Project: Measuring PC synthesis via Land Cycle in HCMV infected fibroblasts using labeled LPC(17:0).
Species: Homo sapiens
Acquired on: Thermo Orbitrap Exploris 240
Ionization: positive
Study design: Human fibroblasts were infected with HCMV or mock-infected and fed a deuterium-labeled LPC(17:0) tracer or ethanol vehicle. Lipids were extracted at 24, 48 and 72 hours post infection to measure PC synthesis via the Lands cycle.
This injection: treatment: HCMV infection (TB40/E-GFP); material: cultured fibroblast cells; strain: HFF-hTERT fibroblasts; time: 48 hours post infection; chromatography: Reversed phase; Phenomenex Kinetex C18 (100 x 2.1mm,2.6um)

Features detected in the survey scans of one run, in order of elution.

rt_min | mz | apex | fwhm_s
21.69 | 596.3945 | 2.8e4 | 6
21.69 | 525.1235 | 2.5e4 | 9
21.70 | 663.6117 | 3.6e4 | 13
21.70 | 767.4136 | 3.1e4 | 11
21.70 | 507.3146 | 2.7e4 | 4
21.70 | 360.2076 | 2.5e4 | 16
21.71 | 577.1995 | 3.2e4 | 24
21.71 | 614.4839 | 3.0e4 | 3
21.71 | 968.8626 | 3.0e4 | 16
21.71 | 341.3051 | 2.8e4 | 4
21.71 | 468.1686 | 2.6e4 | 14
21.71 | 496.4205 | 2.6e4 | 14
21.71 | 681.4837 | 2.6e4 | 8
21.71 | 425.2207 | 2.5e4 | 5
21.71 | 945.8667 | 2.4e4 | 10
21.72 | 492.3324 | 3.3e4 | 14
21.72 | 403.2227 | 3.1e4 | 10
21.72 | 305.2686 | 2.8e4 | 25
21.72 | 313.2737 | 2.7e4 | 21
21.72 | 602.5265 | 2.6e4 | 3
21.72 | 485.1587 | 2.4e4 | 4
21.73 | 565.5668 | 4.1e4 | 8
21.73 | 544.4569 | 2.9e4 | 13
21.73 | 352.3057 | 2.9e4 | 12
21.73 | 310.3106 | 2.8e4 | 6
21.73 | 574.4102 | 2.7e4 | 3
21.74 | 660.5924 | 2.8e4 | 11
21.74 | 489.3406 | 2.8e4 | 9
21.74 | 508.1922 | 2.8e4 | 8
21.74 | 555.3513 | 2.6e4 | 8
21.74 | 450.2124 | 2.4e4 | 11
21.75 | 963.9124 | 3.4e4 | 17
21.75 | 441.3616 | 2.7e4 | 10
21.75 | 979.8518 | 2.6e4 | 14
21.75 | 371.3066 | 2.4e4 | 6
21.76 | 908.7760 | 3.5e4 | 33
21.76 | 275.2774 | 2.6e4 | 4
21.77 | 966.8483 | 3.6e4 | 4
21.77 | 920.8629 | 3.3e4 | 4
21.77 | 594.2621 | 3.1e4 | 9
21.77 | 489.3033 | 2.7e4 | 8
21.78 | 641.5467 | 3.8e4 | 12
21.78 | 474.2850 | 3.1e4 | 8
21.78 | 261.1485 | 2.9e4 | 11
21.79 | 438.2754 | 3.8e4 | 4
21.80 | 690.5001 | 3.7e4 | 62
21.80 | 512.3370 | 3.6e4 | 161
21.80 | 906.7605 | 3.4e4 | 30
21.80 | 752.4007 | 3.2e4 | 33
21.80 | 645.5765 | 2.9e4 | 28
21.80 | 806.5838 | 2.5e4 | 4
21.81 | 557.4517 | 3.1e4 | 8
21.81 | 432.2802 | 2.9e4 | 5
21.81 | 329.0898 | 2.8e4 | 6
21.81 | 540.4470 | 2.7e4 | 14
21.81 | 307.2803 | 2.6e4 | 9
21.81 | 758.3603 | 2.6e4 | 5
21.82 | 359.3714 | 2.4e4 | 5
21.83 | 476.3067 | 5.7e4 | 6
21.83 | 585.4836 | 4.9e4 | 22
21.83 | 792.5682 | 3.5e4 | 6
21.83 | 762.5577 | 3.5e4 | 15
21.83 | 671.1276 | 3.2e4 | 21
21.83 | 669.5786 | 3.1e4 | 4
21.83 | 511.2803 | 3.1e4 | 14
21.83 | 763.2187 | 3.0e4 | 7
21.83 | 705.5192 | 2.7e4 | 13
21.83 | 602.5265 | 2.6e4 | 5
21.83 | 734.5264 | 2.4e4 | 5
21.84 | 397.1414 | 6.2e4 | 14
21.84 | 748.5418 | 4.1e4 | 22
21.84 | 431.9312 | 2.4e4 | 12
21.85 | 216.9227 | 4.2e4 | 44
21.85 | 352.8977 | 3.6e4 | 16
21.85 | 364.1603 | 3.3e4 | 20
21.86 | 425.1362 | 4.3e4 | 16
21.86 | 390.2277 | 2.5e4 | 16
21.88 | 757.3565 | 4.6e4 | 14
21.89 | 505.1988 | 5.3e4 | 13
21.89 | 777.8127 | 4.0e4 | 9
21.89 | 750.7937 | 3.7e4 | 10
21.89 | 660.3534 | 3.0e4 | 7
21.90 | 329.1940 | 3.8e4 | 11
21.90 | 279.2487 | 3.1e4 | 12
21.90 | 243.9418 | 3.0e4 | 18
21.90 | 294.9390 | 2.7e4 | 14
21.90 | 428.2795 | 2.5e4 | 6
21.90 | 495.2718 | 2.5e4 | 13
21.90 | 614.8187 | 2.4e4 | 8
21.90 | 878.7302 | 2.4e4 | 8
21.91 | 719.8541 | 6.2e4 | 10
21.91 | 635.4652 | 4.8e4 | 18
21.91 | 349.2589 | 4.1e4 | 9
21.91 | 652.4118 | 4.0e4 | 6
21.91 | 709.8255 | 4.0e4 | 10
21.91 | 487.1882 | 3.5e4 | 17
21.91 | 331.2483 | 2.7e4 | 13
21.91 | 558.8572 | 2.5e4 | 14
21.92 | 551.3713 | 4.2e4 | 19
21.92 | 598.8482 | 2.9e4 | 15
